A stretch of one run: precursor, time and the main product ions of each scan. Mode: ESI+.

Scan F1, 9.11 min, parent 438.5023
107.9642:8, 186.2234:11, 214.2528:9, 236.1196:8, 303.1464:8, 305.1212:6, 305.2116:9, 317.1618:7, 371.1463:11, 405.2247:11, 423.3675:7, 438.5018:100

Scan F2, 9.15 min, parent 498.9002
158.9610:100, 159.9721:10, 160.9642:12, 173.0724:11, 226.9482:62, 227.9530:8, 249.1387:9, 281.2451:12, 293.8936:17, 294.9318:9, 311.1478:11, 385.3005:11, 430.2754:11, 459.3086:12, 496.2610:12, 496.3408:16, 497.2812:10

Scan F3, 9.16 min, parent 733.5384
135.0034:11, 158.9668:17, 200.9494:19, 220.1011:12, 223.1587:11, 226.9498:26, 227.0404:16, 269.9496:12, 378.2660:12, 393.2951:100, 394.3037:33, 394.3656:14, 395.1683:11, 420.8899:11, 430.9031:23, 434.3057:12, 537.2599:15, 733.5355:44

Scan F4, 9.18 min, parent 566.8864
142.9346:9, 158.9617:40, 199.1281:9, 200.9501:9, 201.9718:5, 209.0788:8, 226.9490:100, 228.9529:12, 229.0599:9, 294.9350:8, 295.1025:9, 331.1861:7, 336.1775:11, 352.8959:7, 362.9318:16, 391.0839:8, 393.2867:9, 503.3037:6

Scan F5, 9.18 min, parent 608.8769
135.0056:10, 158.9580:16, 159.9569:11, 200.9489:100, 226.9475:19, 227.9558:9, 237.1053:9, 242.1485:11, 242.9343:9, 243.9450:9, 271.0885:11, 336.9176:33, 393.2932:9, 394.3219:9, 443.9181:9, 446.8792:9, 475.4292:9, 534.8772:10

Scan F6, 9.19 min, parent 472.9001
158.9617:28, 168.9809:12, 200.9515:100, 202.9545:10, 203.1388:11, 221.9650:10, 251.1814:11, 266.9625:12, 270.9700:11, 328.1255:12, 346.1466:15, 361.1860:14, 380.9101:13, 413.2678:14, 417.2570:12, 435.1353:12, 470.3138:11, 471.3589:13

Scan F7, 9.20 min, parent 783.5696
393.2967:100, 394.3005:25, 395.3078:4, 409.2712:6, 413.2666:52, 414.2692:16, 415.2775:5

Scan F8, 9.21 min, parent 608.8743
158.9606:23, 172.1184:10, 200.9501:100, 201.9582:13, 226.9449:11, 329.1690:14, 336.9272:30, 378.9172:23, 387.1395:11, 390.3061:13, 408.8838:13, 427.1979:13, 451.2031:11, 459.3862:12, 523.3652:13, 531.3449:11, 606.3589:12, 607.2900:11

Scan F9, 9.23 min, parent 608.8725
90.9743:12, 129.9918:11, 158.9624:13, 200.9528:100, 201.9501:14, 226.9514:23, 268.9509:14, 269.9604:13, 280.1691:16, 290.8999:9, 336.9288:19, 338.8371:10, 366.3746:9, 390.1966:12, 393.2949:10, 404.9181:10, 513.3884:10, 606.4236:24

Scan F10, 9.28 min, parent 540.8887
129.9902:8, 158.9635:15, 200.9508:100, 226.9465:12, 243.9401:10, 255.2364:9, 266.9932:9, 272.9314:7, 317.9119:9, 334.9071:9, 336.9242:7, 339.1549:9, 370.2212:7, 401.4419:7, 434.9343:7, 447.8920:8, 497.2881:7, 507.2791:8

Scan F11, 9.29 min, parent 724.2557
158.9711:14, 226.9540:12, 294.9398:9, 333.2009:10, 351.1464:12, 383.1994:12, 421.8967:10, 430.9071:11, 437.1658:11, 472.9013:17, 480.9063:11, 522.3334:12, 584.8783:11, 606.2182:14, 683.2410:100, 684.2274:47, 685.2396:60, 686.2476:17

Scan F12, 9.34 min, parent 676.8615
200.9486:32, 207.9912:15, 225.8053:18, 226.9533:22, 270.9757:14, 288.2155:13, 335.0172:14, 336.9305:100, 362.9323:18, 404.9229:57, 405.9184:13, 406.9205:15, 430.9229:16, 472.9072:50, 473.9084:29, 512.8675:16, 540.8942:48, 650.8673:16

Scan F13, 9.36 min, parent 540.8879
129.9850:9, 131.9894:6, 132.9629:7, 158.9624:13, 161.0165:8, 172.0979:11, 173.0757:14, 184.8878:7, 200.9506:100, 226.9519:16, 336.9312:10, 337.0956:10, 382.0119:7, 404.3217:9, 446.9023:17, 464.6960:6, 538.3004:9, 539.2960:9

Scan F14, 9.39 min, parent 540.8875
129.9824:11, 135.0013:8, 158.9631:10, 159.9723:7, 198.9852:10, 200.9501:100, 221.0413:8, 226.9570:18, 256.2571:8, 265.9591:10, 268.2946:10, 283.2799:9, 311.1481:8, 329.2410:9, 336.9276:11, 453.2130:8, 497.3661:9, 520.4413:10

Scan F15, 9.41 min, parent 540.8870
129.9871:12, 152.0675:20, 158.9566:11, 173.0775:9, 174.9520:12, 200.9503:100, 207.0892:10, 226.9450:20, 231.1308:12, 238.9476:9, 254.8790:11, 277.1778:9, 345.2030:11, 370.1846:11, 382.8702:11, 384.0784:10, 436.2984:13, 539.3280:11

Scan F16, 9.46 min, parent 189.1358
106.9061:14, 119.0739:6, 128.9588:9, 134.0958:100, 134.1723:5, 135.1016:18, 145.0866:12, 147.1000:13, 149.1147:15, 150.1302:11, 159.0999:6, 160.0955:11, 161.1144:18, 163.1290:11, 171.1118:5, 174.1132:16, 186.0905:13

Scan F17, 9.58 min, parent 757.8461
90.9818:24, 158.9612:15, 159.9650:21, 226.9506:100, 270.9716:18, 284.8891:17, 307.1491:20, 362.9298:28, 401.9319:23, 404.9184:15, 412.1626:21, 417.9363:16, 418.8726:18, 420.3933:15, 421.9085:18, 429.2535:15, 472.9004:17, 540.8868:22

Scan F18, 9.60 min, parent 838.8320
158.9632:32, 174.0774:13, 226.9496:88, 294.9362:14, 297.0251:10, 336.9363:9, 362.9289:45, 363.9257:16, 367.1333:10, 383.3124:10, 429.2211:8, 430.9152:100, 431.9271:24, 498.9097:35, 566.8990:27, 620.2145:10, 634.9087:9, 637.2816:9

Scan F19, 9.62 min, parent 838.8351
134.9995:14, 158.9625:22, 226.9485:67, 228.9558:14, 242.9310:17, 277.9686:15, 294.9411:36, 362.9278:100, 430.9126:98, 431.9967:19, 478.8838:14, 498.9018:25, 502.8960:14, 566.8951:24, 599.8702:14, 702.8534:14, 718.8672:14, 761.8537:13

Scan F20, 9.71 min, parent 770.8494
158.9626:5, 216.9272:5, 218.9133:4, 226.9511:100, 294.7546:4, 294.9337:9, 336.9232:5, 362.9262:40, 362.9915:4, 363.9275:5, 366.2826:5, 416.8786:5, 430.9153:27, 447.8991:5, 498.8323:5, 498.9038:7, 566.8533:4, 566.9007:8

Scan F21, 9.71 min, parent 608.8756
52.9628:8, 129.9848:7, 142.1343:9, 158.9633:8, 200.9490:100, 210.1195:7, 226.9513:25, 242.9302:7, 244.9164:9, 261.1807:8, 266.9632:8, 270.9786:10, 336.9254:38, 424.8934:7, 442.8883:7, 447.9370:10, 448.7925:8, 571.2971:8

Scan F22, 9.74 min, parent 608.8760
129.9850:10, 130.9921:11, 158.9589:14, 174.9474:10, 200.9526:100, 226.9512:28, 227.9562:12, 235.9065:10, 242.9213:10, 243.9398:16, 249.1584:10, 268.9425:11, 294.9430:9, 311.9216:9, 336.9224:19, 393.2888:10, 430.9031:10, 475.2316:10

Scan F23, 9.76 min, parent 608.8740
129.9861:8, 133.9859:6, 135.0055:7, 158.9614:15, 174.9500:6, 200.9523:100, 200.9881:6, 226.9509:25, 227.9476:8, 231.0953:10, 242.9242:7, 265.9637:6, 315.1918:6, 320.8455:7, 335.1796:9, 336.9263:17, 378.9229:8, 484.8371:7

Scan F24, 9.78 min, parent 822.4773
106.9507:15, 158.9636:36, 226.9446:22, 242.9309:15, 294.9379:26, 336.9279:17, 357.1798:16, 362.9290:27, 413.8775:15, 430.9029:20, 472.9013:17, 479.1049:19, 506.0284:18, 570.8792:19, 604.2982:15, 673.8792:20, 802.8297:20, 822.4808:100

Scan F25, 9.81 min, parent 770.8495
158.9637:11, 226.9484:100, 253.0530:9, 294.8710:11, 294.9380:30, 357.2398:8, 362.9278:81, 363.9337:11, 379.9254:8, 420.8911:8, 430.9153:36, 431.9112:10, 498.9016:25, 499.9044:9, 540.8840:8, 629.3666:9, 634.8807:9, 702.8914:9

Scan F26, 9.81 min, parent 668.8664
158.9637:36, 226.9489:100, 227.9482:24, 243.9379:19, 294.9441:41, 295.9417:22, 336.9214:22, 379.9099:21, 394.8925:37, 404.9057:20, 430.9122:40, 430.9786:23, 465.2147:20, 507.8385:19, 533.3841:20, 566.8815:21, 629.4615:19, 634.8776:27

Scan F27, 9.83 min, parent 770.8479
158.9626:7, 190.9306:6, 226.9507:100, 235.8457:6, 267.1298:5, 294.9367:20, 328.9173:5, 362.9266:38, 363.9258:5, 404.9172:6, 430.8473:6, 430.9115:40, 433.1887:5, 498.8992:5, 566.9039:8, 634.8849:5, 637.3241:6, 702.8539:5

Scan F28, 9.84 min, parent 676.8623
106.9478:23, 200.9501:80, 200.9786:18, 226.9514:72, 265.9673:30, 333.9476:19, 336.9275:100, 362.9272:32, 362.9560:18, 404.9151:46, 405.9484:18, 430.9064:43, 447.9099:44, 457.4360:18, 472.9042:62, 473.9315:26, 498.8915:23, 540.8841:18

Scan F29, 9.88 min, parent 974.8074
158.9611:19, 176.9779:15, 226.9503:37, 265.9732:18, 294.9299:27, 362.9254:50, 379.9047:13, 422.8829:14, 430.9156:100, 431.9305:12, 498.9035:74, 498.9806:12, 566.8897:35, 568.8802:26, 634.8802:30, 636.8848:15, 702.8641:17, 770.8538:32

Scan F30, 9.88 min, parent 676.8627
200.9530:36, 226.9564:33, 265.9640:17, 270.9711:19, 289.1414:16, 336.9254:100, 362.9250:25, 401.1032:18, 401.9381:17, 404.9135:61, 406.9261:15, 472.9072:60, 474.9982:17, 498.9095:17, 515.9022:18, 566.8836:22, 608.8752:25, 644.4863:17

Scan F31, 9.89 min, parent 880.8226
158.9601:44, 200.9561:35, 202.9869:19, 217.1009:21, 226.9534:75, 294.9367:23, 430.9160:49, 469.9254:20, 472.8965:33, 478.8533:26, 498.9050:22, 540.8907:46, 559.8782:22, 567.8696:21, 608.8794:100, 608.9281:23, 676.8857:31, 745.8600:20

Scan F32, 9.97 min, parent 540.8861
158.9604:33, 197.9831:15, 200.9512:100, 201.9586:17, 226.9521:19, 244.9760:11, 265.9574:20, 270.9770:13, 271.9785:14, 283.0849:16, 301.3105:12, 307.1493:11, 319.2294:11, 336.9289:71, 362.9221:11, 497.2807:11, 519.8753:13, 539.2704:16

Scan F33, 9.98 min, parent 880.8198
226.8884:22, 226.9486:100, 253.1039:27, 302.7113:24, 362.9258:32, 379.9064:34, 469.9534:22, 472.9008:38, 498.9089:34, 540.8889:40, 605.9118:37, 608.8707:48, 610.8765:22, 676.8756:36, 677.8826:25, 744.8943:26, 812.8421:22, 856.8337:27

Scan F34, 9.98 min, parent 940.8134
158.9598:17, 226.9517:100, 227.9598:25, 294.9433:19, 430.9243:39, 458.4065:16, 514.8416:18, 530.8551:21, 566.8733:30, 608.8919:17, 634.8842:37, 702.8418:18, 703.8605:17, 706.8416:25, 803.3151:21, 806.5731:18, 807.7096:17, 839.8384:19

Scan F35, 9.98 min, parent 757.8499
122.9205:20, 226.9510:100, 232.8931:21, 265.9597:16, 270.9881:16, 294.9314:17, 335.7814:21, 348.9382:18, 352.9003:17, 353.8927:17, 354.2672:18, 420.8792:16, 430.9212:29, 472.9095:31, 566.8808:21, 606.8011:19, 608.8914:27, 755.4670:19

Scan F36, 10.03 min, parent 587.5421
120.9817:12, 137.0879:13, 200.9477:21, 226.9511:30, 243.9452:12, 249.1419:13, 291.2045:11, 294.9361:12, 337.9317:13, 430.9085:35, 430.9900:12, 431.9160:12, 437.1931:11, 471.9125:13, 523.3234:14, 540.8688:12, 551.2910:11, 587.5466:100

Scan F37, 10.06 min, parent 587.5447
146.9752:12, 158.9604:22, 200.9547:22, 204.1482:13, 216.9221:9, 217.1068:12, 226.9486:51, 244.9421:10, 245.0761:11, 265.9681:20, 315.2315:12, 320.2335:10, 336.9169:10, 362.9193:14, 402.8549:12, 519.2637:10, 551.3404:10, 587.5468:100

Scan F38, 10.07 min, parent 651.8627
107.9670:16, 129.9875:20, 158.9649:29, 200.9507:16, 226.9486:100, 227.9532:18, 236.1332:16, 242.9357:15, 243.9438:55, 267.1136:18, 294.9401:18, 294.9743:16, 336.9344:16, 336.9430:28, 373.2450:15, 447.8964:16, 519.2608:17, 613.3744:18

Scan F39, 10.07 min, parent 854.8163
158.9655:29, 226.9527:100, 226.9996:28, 239.9592:26, 301.0796:27, 310.9247:48, 315.2032:30, 362.9262:35, 379.9317:29, 430.9113:34, 437.1803:27, 446.8925:30, 447.9047:31, 469.3287:26, 528.8906:28, 559.8735:29, 583.8974:30, 681.8602:30

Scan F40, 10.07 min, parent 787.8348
200.9598:17, 226.9497:100, 230.0714:18, 233.0727:17, 243.9386:28, 295.1213:16, 310.9177:31, 311.9346:15, 362.9270:30, 363.9298:19, 378.9053:23, 401.9327:19, 430.9195:50, 431.9305:16, 447.9025:36, 566.8862:16, 570.8710:16, 608.8707:17

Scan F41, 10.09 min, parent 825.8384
158.9610:35, 226.9501:100, 265.9525:22, 362.9291:26, 378.3308:21, 406.9151:24, 419.8675:19, 420.9284:21, 430.9170:42, 469.3289:19, 488.8740:19, 557.8608:24, 566.8911:23, 587.5573:22, 624.8648:25, 687.8698:20, 693.8645:26, 767.7805:20

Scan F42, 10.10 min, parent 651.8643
158.9637:38, 200.9486:31, 226.9501:100, 227.9523:22, 242.9346:23, 245.0758:15, 265.9572:55, 270.9719:15, 313.0195:20, 362.9220:15, 377.1999:14, 394.8733:15, 420.8917:21, 437.8776:18, 462.8608:16, 533.3784:24, 617.4419:14, 649.5631:20

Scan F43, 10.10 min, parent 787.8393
106.9477:19, 158.9621:44, 226.9519:100, 242.9253:19, 294.9427:21, 315.1110:20, 362.9250:36, 363.9180:21, 378.9097:30, 382.9344:19, 407.1922:26, 446.9010:46, 447.8970:32, 514.8917:20, 582.8104:20, 605.8948:20, 656.0311:21, 698.4171:22

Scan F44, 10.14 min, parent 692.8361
197.9865:14, 198.9594:19, 200.9500:35, 216.9151:33, 226.9487:100, 249.1948:16, 265.9680:16, 273.1433:19, 331.1495:14, 336.9168:30, 336.9612:18, 352.9021:17, 362.9201:21, 404.9113:25, 516.9768:15, 519.6637:18, 566.8891:15, 690.4913:24

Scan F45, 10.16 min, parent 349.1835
107.9642:9, 180.1495:11, 220.1069:23, 230.0761:12, 240.0503:15, 280.2512:14, 331.2151:14, 336.1557:10, 347.1693:16, 347.2286:19, 349.1844:100

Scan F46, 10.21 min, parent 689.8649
158.9602:25, 216.9198:24, 226.9504:100, 249.1804:15, 270.9750:15, 303.1685:16, 312.3014:18, 336.9283:15, 353.1181:17, 354.9005:18, 362.9325:23, 418.9355:16, 420.8629:14, 420.9183:14, 421.9067:15, 430.9200:35, 521.9647:15, 577.9102:21

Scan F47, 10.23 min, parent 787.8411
107.9648:14, 158.9641:16, 174.9545:15, 226.9506:100, 242.9291:17, 265.9714:16, 311.9330:16, 333.9571:13, 342.2162:14, 352.8903:13, 362.9272:33, 378.9061:13, 430.9188:27, 472.8991:17, 514.8834:22, 566.8862:13, 598.8467:13, 599.8724:19

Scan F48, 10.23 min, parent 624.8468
158.9583:34, 200.9509:37, 216.9265:19, 218.9216:35, 226.9494:100, 227.9390:18, 235.1402:18, 284.9029:17, 312.3017:22, 336.9205:21, 362.9279:16, 419.3621:16, 434.8885:17, 559.5153:16, 565.2828:19, 571.8648:16, 607.3803:17, 614.1185:22

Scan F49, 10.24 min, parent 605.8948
129.9859:16, 142.9378:16, 158.9636:25, 181.1134:15, 197.9729:19, 198.9635:15, 200.9501:100, 216.9366:15, 226.9511:33, 249.1870:16, 265.9603:31, 301.1415:13, 336.8401:16, 368.8820:13, 378.9105:14, 446.9110:13, 505.4249:13, 603.5312:13

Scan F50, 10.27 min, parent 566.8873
158.9643:33, 226.9512:100, 227.9540:14, 294.9398:8, 362.9266:6

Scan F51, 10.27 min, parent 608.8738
200.9508:100, 201.9529:13, 226.9470:63, 265.9589:30, 269.8785:12, 270.9815:14, 271.9816:12, 336.9242:69, 362.9264:12, 402.9355:12, 403.9614:12, 404.9146:21, 405.9157:12, 410.8627:13, 434.8963:14, 472.9016:18, 536.8649:12, 576.3895:13

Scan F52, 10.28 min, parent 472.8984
129.9863:38, 130.9875:38, 133.0019:38, 134.9992:42, 162.9363:33, 180.0114:34, 197.9731:43, 200.9521:100, 243.9428:36, 251.0846:39, 267.0741:39, 301.1930:38, 307.1038:51, 327.0245:45, 365.1831:45, 366.8965:42, 415.3486:32, 471.3628:60

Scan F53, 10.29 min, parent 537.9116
129.9878:44, 130.9921:18, 158.9644:25, 160.9710:17, 196.9974:16, 197.9681:30, 200.9501:100, 226.9553:20, 232.9234:15, 265.9611:47, 268.9638:14, 306.1698:14, 351.1685:16, 378.9061:19, 469.3623:15, 497.2917:14, 535.3013:18, 536.3194:18

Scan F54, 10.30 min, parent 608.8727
129.9896:13, 158.9590:29, 200.9509:100, 226.9538:44, 235.1278:16, 242.9183:16, 243.9437:15, 247.9443:13, 249.1460:14, 265.9582:17, 267.9532:13, 336.9300:12, 369.1800:12, 378.9150:18, 401.0270:19, 434.9381:14, 443.9412:13, 607.3211:12

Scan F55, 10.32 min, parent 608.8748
129.9874:7, 134.9982:7, 158.9650:10, 162.9389:7, 197.9764:9, 200.9505:100, 201.0179:7, 226.9494:39, 242.9196:14, 265.9634:7, 266.9742:7, 268.9402:7, 294.9499:8, 299.3033:7, 336.9255:9, 337.9240:8, 347.1823:7, 354.3196:7

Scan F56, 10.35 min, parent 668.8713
158.9644:12, 159.9625:13, 226.9496:100, 265.9654:11, 294.9384:11, 326.9042:10, 362.9257:27, 362.9767:11, 363.9313:17, 379.9256:11, 430.9152:50, 498.8925:18, 499.0374:12, 502.8994:14, 526.3432:11, 567.9033:11, 597.0063:10, 634.8717:13

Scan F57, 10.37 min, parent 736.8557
158.9643:19, 226.9504:100, 227.9449:14, 355.8913:16, 362.9265:72, 430.9092:36, 430.9546:16, 446.8904:16, 472.8960:16, 498.9097:37, 499.9187:15, 531.8693:14, 566.8962:29, 634.8749:23, 665.3157:18, 702.8508:50, 712.3821:15, 734.5483:17

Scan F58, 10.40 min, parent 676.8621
160.9675:14, 200.9486:39, 226.9504:100, 289.1493:12, 336.9256:51, 362.9158:13, 401.9390:23, 404.8715:13, 404.9156:54, 405.3242:12, 406.9064:11, 419.3265:12, 430.9090:12, 441.2879:11, 443.9257:13, 472.9037:23, 546.1752:12, 608.8670:13

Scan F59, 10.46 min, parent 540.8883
94.9405:5, 107.9672:6, 129.9992:7, 132.9841:5, 158.9620:14, 197.9745:7, 200.9528:100, 214.8436:5, 226.9521:17, 235.1257:5, 242.9261:5, 243.9471:6, 251.1268:7, 265.9648:11, 268.9358:5, 306.8856:5, 312.8799:5, 336.9436:8

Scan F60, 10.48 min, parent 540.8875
107.9651:15, 129.9888:18, 134.9983:20, 158.9624:26, 197.9687:10, 199.0343:14, 200.9519:100, 226.9540:32, 243.9395:19, 251.0857:11, 265.9611:15, 270.9990:11, 275.1560:12, 351.2147:12, 497.2672:13, 499.4531:11, 503.4865:10, 538.5840:12

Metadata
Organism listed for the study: Scleractinia
MS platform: maXis
Preparation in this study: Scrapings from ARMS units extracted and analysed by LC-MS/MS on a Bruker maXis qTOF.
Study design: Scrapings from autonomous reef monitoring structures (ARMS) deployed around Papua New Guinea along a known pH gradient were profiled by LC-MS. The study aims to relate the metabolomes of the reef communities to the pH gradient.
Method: maXis qTOF LC-MS
Material: ARMS unit scrapings
Setting: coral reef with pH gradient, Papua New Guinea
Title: Papua New Guinea pH gradient ARMS
